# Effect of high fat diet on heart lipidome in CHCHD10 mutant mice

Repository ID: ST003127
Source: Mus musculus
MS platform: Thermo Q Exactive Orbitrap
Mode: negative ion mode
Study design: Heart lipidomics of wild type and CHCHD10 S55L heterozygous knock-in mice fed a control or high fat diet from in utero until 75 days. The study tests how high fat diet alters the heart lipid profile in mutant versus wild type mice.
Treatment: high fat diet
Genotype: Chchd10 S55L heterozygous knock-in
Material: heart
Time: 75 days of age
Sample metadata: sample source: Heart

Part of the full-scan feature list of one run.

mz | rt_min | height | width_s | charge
836.5924 | 20.26 | 7.9e4 | 6 | -
917.6588 | 20.26 | 7.1e4 | 8 | -
689.5701 | 20.26 | 6.6e4 | 9 | -
1002.7116 | 20.26 | 6.0e4 | 7 | -
1401.8813 | 20.26 | 6.0e4 | 7 | 1
1208.7200 | 20.26 | 5.2e4 | 7 | -
816.6131 | 20.28 | 5.7e5 | 12 | -
857.6757 | 20.28 | 5.0e5 | 9 | 1
910.6561 | 20.28 | 4.4e5 | 11 | -
914.6105 | 20.28 | 2.0e5 | 9 | 1
1369.8583 | 20.28 | 1.8e5 | 9 | 1
906.5484 | 20.28 | 1.0e5 | 9 | 1
867.6318 | 20.28 | 6.8e4 | 12 | -
1543.2185 | 20.28 | 6.0e4 | 13 | -
854.5324 | 20.28 | 5.3e4 | 8 | -
794.5333 | 20.28 | 4.9e4 | 21 | -
868.6085 | 20.30 | 1.7e5 | 11 | 1
953.6220 | 20.30 | 1.3e5 | 11 | 1
869.6809 | 20.30 | 1.2e5 | 11 | 1
593.3721 | 20.30 | 7.2e4 | 8 | -
810.6170 | 20.30 | 5.9e4 | 8 | -
839.6387 | 20.30 | 5.5e4 | 12 | -
231.9316 | 20.32 | 3.3e5 | 55 | -
634.8813 | 20.32 | 2.4e5 | 22 | 1
835.6385 | 20.32 | 1.8e5 | 7 | -
852.6556 | 20.32 | 1.8e5 | 11 | 1
807.6174 | 20.32 | 1.5e5 | 8 | 1
1277.7215 | 20.32 | 1.2e5 | 11 | 1
632.8862 | 20.32 | 1.1e5 | 23 | -
633.8851 | 20.32 | 1.1e5 | 27 | -
265.1479 | 20.32 | 1.1e5 | 22 | -
1225.7064 | 20.32 | 7.9e4 | 12 | 1
842.6295 | 20.32 | 7.0e4 | 19 | -
838.6341 | 20.32 | 6.3e4 | 12 | -
736.5661 | 20.32 | 6.0e4 | 7 | -
604.8890 | 20.32 | 5.6e4 | 15 | -
570.9022 | 20.32 | 5.5e4 | 18 | -
979.6944 | 20.32 | 5.3e4 | 5 | 2
681.5301 | 20.32 | 5.1e4 | 18 | -
933.0379 | 20.32 | 5.1e4 | 6 | -
1517.2049 | 20.32 | 4.8e4 | 5 | 1
757.6200 | 20.34 | 1.6e5 | 11 | 1
896.5795 | 20.34 | 1.2e5 | 9 | 1
1240.6608 | 20.34 | 6.6e4 | 12 | -
603.8928 | 20.34 | 6.4e4 | 15 | -
601.8956 | 20.34 | 6.2e4 | 16 | -
970.6067 | 20.34 | 5.1e4 | 9 | -
755.5797 | 20.35 | 1.9e5 | 12 | 1
960.6701 | 20.35 | 6.2e4 | 9 | -
600.8971 | 20.35 | 5.6e4 | 28 | -
1575.2211 | 20.37 | 8.2e4 | 6 | 1
938.5510 | 20.39 | 2.7e5 | 12 | -
808.5870 | 20.39 | 1.7e5 | 12 | 1
1552.2297 | 20.39 | 1.1e5 | 8 | 1
1574.1492 | 20.39 | 9.9e4 | 8 | 1
1566.1793 | 20.39 | 9.5e4 | 14 | 1
1550.1491 | 20.39 | 9.4e4 | 8 | -
965.5107 | 20.39 | 7.9e4 | 12 | -
784.6382 | 20.39 | 7.2e4 | 12 | -
1547.1205 | 20.39 | 6.2e4 | 15 | 1
200.6469 | 20.39 | 5.8e4 | 9 | -
1006.5394 | 20.39 | 5.7e4 | 10 | -
1582.1564 | 20.41 | 4.9e5 | 7 | 1
1558.1577 | 20.41 | 4.0e5 | 8 | 1
887.5539 | 20.41 | 3.8e5 | 14 | 1
841.5721 | 20.41 | 3.6e5 | 10 | 1
1235.7476 | 20.41 | 2.5e5 | 23 | 1
894.6613 | 20.41 | 2.3e5 | 12 | 1
836.5369 | 20.41 | 2.3e5 | 16 | -
862.5371 | 20.41 | 2.2e5 | 9 | -
1577.2367 | 20.41 | 2.0e5 | 8 | 1
826.6422 | 20.41 | 1.9e5 | 10 | 1
740.5614 | 20.41 | 1.6e5 | 12 | 1
908.5331 | 20.41 | 1.5e5 | 12 | 1
873.6392 | 20.41 | 1.4e5 | 19 | -
932.5385 | 20.41 | 1.2e5 | 16 | 1
876.5502 | 20.41 | 1.1e5 | 9 | -
965.6591 | 20.41 | 8.7e4 | 7 | 1
1526.1915 | 20.41 | 7.0e4 | 6 | -
904.5230 | 20.41 | 5.8e4 | 17 | -
989.6598 | 20.41 | 5.4e4 | 9 | -
863.5541 | 20.43 | 6.0e5 | 14 | 1
1580.1381 | 20.43 | 1.0e5 | 8 | 1
860.5963 | 20.43 | 1.0e5 | 10 | 1
1590.1820 | 20.43 | 8.6e4 | 10 | 1
930.5257 | 20.43 | 7.1e4 | 12 | -
900.5528 | 20.43 | 6.3e4 | 14 | -
911.6513 | 20.45 | 5.1e5 | 23 | 1
914.5515 | 20.45 | 4.1e5 | 14 | 1
939.5561 | 20.45 | 1.5e5 | 12 | -
783.6370 | 20.45 | 1.0e5 | 9 | -
1240.7854 | 20.45 | 9.3e4 | 16 | -
955.5419 | 20.45 | 8.4e4 | 16 | 1
892.5620 | 20.45 | 5.4e4 | 12 | -
783.5906 | 20.45 | 5.1e4 | 7 | -
868.6449 | 20.47 | 4.0e5 | 10 | -
1344.1189 | 20.47 | 3.0e5 | 7 | 1
819.6296 | 20.47 | 2.7e5 | 8 | -
872.6411 | 20.47 | 1.8e5 | 14 | -
1368.1179 | 20.47 | 1.7e5 | 7 | 1
931.5424 | 20.47 | 1.4e5 | 14 | -
976.5225 | 20.47 | 6.5e4 | 14 | 1
966.5125 | 20.47 | 5.3e4 | 10 | -
654.5707 | 20.49 | 1.5e5 | 5 | 1
979.6362 | 20.49 | 9.4e4 | 15 | 1
982.5393 | 20.49 | 9.3e4 | 13 | 1
999.5281 | 20.49 | 5.8e4 | 5 | 1
751.6214 | 20.51 | 1.7e5 | 9 | 1
1239.7812 | 20.51 | 1.4e5 | 20 | -
934.6561 | 20.51 | 7.6e4 | 12 | 1
1166.0572 | 20.51 | 7.5e4 | 5 | -
705.4632 | 20.51 | 6.4e4 | 6 | -
724.5196 | 20.53 | 3.3e5 | 10 | 1
709.4586 | 20.53 | 1.6e5 | 9 | 1
689.4015 | 20.53 | 1.6e5 | 9 | 1
876.7161 | 20.53 | 1.2e5 | 9 | 1
890.7279 | 20.53 | 1.1e5 | 8 | 1
904.7454 | 20.53 | 6.9e4 | 8 | 1
638.5380 | 20.53 | 5.6e4 | 7 | -
710.5353 | 20.53 | 5.4e4 | 8 | -
1310.0946 | 20.53 | 5.3e4 | 8 | -
858.7201 | 20.55 | 8.5e4 | 8 | -
699.4301 | 20.55 | 7.7e4 | 8 | -
774.5810 | 20.55 | 5.2e4 | 33 | -
379.1560 | 20.55 | 5.1e4 | 10 | -
820.5871 | 20.57 | 5.5e5 | 8 | 1
1016.7266 | 20.57 | 4.6e5 | 8 | 1
595.5432 | 20.57 | 1.9e5 | 8 | 1
1346.1307 | 20.57 | 1.3e5 | 13 | 1
984.5543 | 20.57 | 1.1e5 | 8 | 1
712.5665 | 20.57 | 9.3e4 | 7 | -
762.6035 | 20.57 | 8.7e4 | 12 | 1
790.5762 | 20.57 | 7.9e4 | 6 | -
727.3749 | 20.57 | 7.5e4 | 6 | -
725.3796 | 20.57 | 6.9e4 | 7 | -
594.5473 | 20.57 | 6.3e4 | 7 | -
842.5910 | 20.57 | 5.4e4 | 5 | -
696.9928 | 20.57 | 5.2e4 | 22 | -
865.5713 | 20.59 | 4.1e5 | 9 | 1
872.5794 | 20.59 | 3.8e5 | 12 | 1
679.5638 | 20.59 | 2.7e5 | 15 | 1
916.5668 | 20.59 | 2.6e5 | 8 | 1
889.5703 | 20.59 | 1.8e5 | 8 | 1
843.5896 | 20.59 | 1.8e5 | 8 | 1
870.6540 | 20.59 | 1.0e5 | 16 | 1
652.5452 | 20.59 | 9.4e4 | 9 | -
715.4175 | 20.59 | 9.2e4 | 7 | -
934.5589 | 20.59 | 8.7e4 | 7 | -
862.5535 | 20.59 | 8.6e4 | 7 | -
826.5609 | 20.59 | 7.2e4 | 10 | 1
732.5545 | 20.59 | 7.1e4 | 8 | -
894.6236 | 20.59 | 7.1e4 | 9 | 1
1084.7133 | 20.59 | 6.4e4 | 7 | 1
906.5387 | 20.59 | 5.9e4 | 6 | -
957.5564 | 20.59 | 5.5e4 | 7 | 1
916.7439 | 20.59 | 5.4e4 | 7 | 1
1033.7169 | 20.59 | 5.2e4 | 7 | 1
940.5663 | 20.61 | 8.4e4 | 9 | 1
717.4143 | 20.61 | 6.6e4 | 5 | -
902.7301 | 20.61 | 5.8e4 | 6 | -
662.5738 | 20.63 | 3.4e5 | 14 | 1
758.5713 | 20.65 | 5.4e5 | 13 | 1
822.6038 | 20.65 | 5.0e5 | 9 | 1
1007.7005 | 20.65 | 9.5e4 | 9 | 1
996.6170 | 20.65 | 8.9e4 | 15 | 1
1058.6988 | 20.65 | 7.9e4 | 8 | 1
884.7361 | 20.65 | 5.2e4 | 13 | -
590.5502 | 20.67 | 4.1e5 | 10 | 1
928.6271 | 20.67 | 3.6e5 | 13 | 1
877.6294 | 20.67 | 3.1e5 | 12 | 1
777.6377 | 20.67 | 1.3e5 | 12 | -
695.5471 | 20.67 | 1.1e5 | 22 | 1
735.4749 | 20.67 | 9.8e4 | 9 | 1
945.6165 | 20.67 | 8.6e4 | 12 | -
959.6434 | 20.67 | 8.2e4 | 10 | 1
680.5870 | 20.67 | 7.9e4 | 7 | -
787.5236 | 20.67 | 7.7e4 | 8 | -
1294.1031 | 20.67 | 5.1e4 | 6 | -
770.5326 | 20.68 | 2.5e5 | 9 | 1
692.3410 | 20.68 | 1.2e5 | 8 | -
1370.1339 | 20.68 | 9.3e4 | 10 | 1
944.7043 | 20.68 | 8.8e4 | 7 | -
999.7602 | 20.68 | 8.1e4 | 9 | -
1061.6406 | 20.68 | 8.0e4 | 13 | -
1201.7669 | 20.68 | 7.5e4 | 14 | 1
1337.8658 | 20.68 | 7.2e4 | 5 | -
1451.8602 | 20.68 | 6.2e4 | 9 | 1
1009.6234 | 20.68 | 5.4e4 | 19 | -
1383.8735 | 20.70 | 5.6e5 | 10 | 1
705.5796 | 20.70 | 4.4e5 | 8 | 1
987.6351 | 20.70 | 1.7e5 | 10 | 1
841.5720 | 20.70 | 1.7e5 | 10 | 1
678.5614 | 20.70 | 1.3e5 | 9 | -
909.6447 | 20.70 | 1.3e5 | 9 | -
936.6701 | 20.70 | 1.3e5 | 12 | 1
1010.6417 | 20.70 | 1.0e5 | 10 | 1
1320.1174 | 20.70 | 8.8e4 | 7 | 1
859.6166 | 20.70 | 7.1e4 | 14 | -
970.5987 | 20.70 | 7.1e4 | 9 | -
1558.1542 | 20.70 | 6.9e4 | 9 | 1
